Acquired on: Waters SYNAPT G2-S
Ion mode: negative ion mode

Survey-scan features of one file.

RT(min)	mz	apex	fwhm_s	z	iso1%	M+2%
5.24	572.141	6.3e2	4	-	-	-
5.24	581.141	5.2e2	4	-	-	-
5.24	243.159	4.7e2	5	-	-	-
5.24	375.164	4.4e2	6	1	39	-
5.24	351.001	3.3e2	13	-	-	-
5.24	157.123	3.2e2	4	-	-	-
5.26	155.107	1.7e3	8	-	-	-
5.26	265.144	1.6e3	9	-	-	-
5.26	221.079	7.7e2	7	-	-	-
5.26	196.097	6.5e2	5	-	-	-
5.26	157.087	5.4e2	5	-	-	-
5.26	360.110	5.1e2	16	-	-	-
5.26	191.111	4.8e2	4	-	-	-
5.28	391.195	2.3e3	7	1	25	-
5.28	320.153	1.2e3	5	-	-	-
5.28	443.189	9.9e2	5	-	-	-
5.28	200.129	7.8e2	4	-	-	-
5.28	440.165	7.2e2	9	-	-	-
5.28	371.170	4.0e2	5	-	-	-
5.28	248.899	3.4e2	49	-	-	-
5.28	336.027	3.2e2	7	-	-	-
5.30	284.150	4.4e3	6	1	22	-
5.30	475.085	9.8e2	13	-	-	-
5.30	389.180	5.4e2	8	-	-	-
5.30	399.163	5.1e2	6	-	-	-
5.30	411.166	3.9e2	8	-	-	-
5.30	487.084	3.3e2	6	-	-	-
5.31	355.138	3.1e3	5	1	19	-
5.31	334.132	1.4e3	4	-	-	-
5.31	219.845	6.6e2	21	-	-	-
5.31	221.842	5.1e2	17	-	-	-
5.31	271.061	4.5e2	13	-	-	-
5.31	558.203	3.8e2	6	-	-	-
5.31	356.113	3.6e2	7	-	-	-
5.31	475.120	3.5e2	6	-	-	-
5.31	162.023	3.3e2	9	-	-	-
5.34	373.185	1.1e3	7	-	-	-
5.34	270.134	1.1e3	9	-	-	-
5.34	435.222	1.0e3	5	-	-	-
5.34	174.956	9.4e2	72	-	-	-
5.34	256.155	8.0e2	9	-	-	-
5.34	299.186	3.9e2	6	-	-	-
5.34	554.101	3.9e2	14	-	-	-
5.34	242.996	3.4e2	47	-	-	-
5.34	262.108	3.2e2	8	-	-	-
5.36	473.142	4.7e3	6	1	25	6
5.36	245.139	1.4e3	5	-	-	-
5.36	282.133	7.1e2	6	-	-	-
5.36	571.107	6.6e2	7	-	-	-
5.36	593.089	3.4e2	4	-	-	-
5.38	199.007	2.4e3	43	1	14	-
5.38	339.107	1.5e3	6	-	-	-
5.38	459.219	5.7e2	6	-	-	-
5.38	495.050	4.2e2	7	-	-	-
5.39	473.069	3.4e3	6	1	28	-
5.39	266.139	2.6e3	6	1	17	-
5.39	297.040	2.0e3	5	-	-	-
5.39	306.061	9.9e2	5	-	-	-
5.39	593.018	5.0e2	5	-	-	-
5.39	571.037	4.9e2	6	-	-	-
5.39	517.093	4.1e2	6	-	-	-
5.39	607.002	3.5e2	4	-	-	-
5.39	599.985	3.4e2	5	-	-	-
5.41	569.054	5.2e3	6	1	24	9
5.41	433.111	2.7e3	5	1	22	-
5.41	899.216	2.3e3	4	1	42	-
5.41	585.022	1.0e3	6	-	-	-
5.41	921.199	9.8e2	4	1	45	-
5.41	263.128	9.5e2	8	1	30	-
5.41	487.060	8.7e2	5	-	-	-
5.41	533.058	7.3e2	6	-	-	-
5.41	549.030	6.8e2	4	-	-	-
5.41	783.117	6.2e2	5	-	-	-
5.41	658.207	5.8e2	4	-	-	-
5.41	689.004	4.9e2	4	-	-	-
5.41	157.123	4.6e2	4	-	-	-
5.41	548.019	3.6e2	4	-	-	-
5.41	345.155	3.5e2	7	-	-	-
5.43	267.122	5.9e2	10	-	-	-
5.43	591.038	5.6e2	8	-	-	-
5.43	323.078	5.1e2	5	-	-	-
5.43	199.134	4.3e2	14	-	-	-
5.43	343.138	4.3e2	5	-	-	-
5.43	316.071	3.9e2	5	-	-	-
5.43	455.094	3.8e2	4	-	-	-
5.43	432.221	3.3e2	6	-	-	-
5.43	347.186	3.1e2	5	-	-	-
5.43	531.077	3.0e2	9	-	-	-
5.44	299.055	5.6e2	7	-	-	-
5.46	439.158	3.6e3	7	1	25	-
5.46	281.138	1.7e3	20	1	26	-
5.46	191.144	8.0e2	4	-	-	-
5.46	119.050	6.7e2	22	-	-	-
5.46	447.125	5.4e2	4	-	-	-
5.46	195.045	4.2e2	9	-	-	-
5.46	372.146	3.8e2	6	-	-	-
5.46	452.192	3.6e2	4	-	-	-
5.46	461.138	3.3e2	8	-	-	-
5.48	473.143	3.6e3	6	-	-	-
5.48	201.113	3.4e3	6	-	-	-
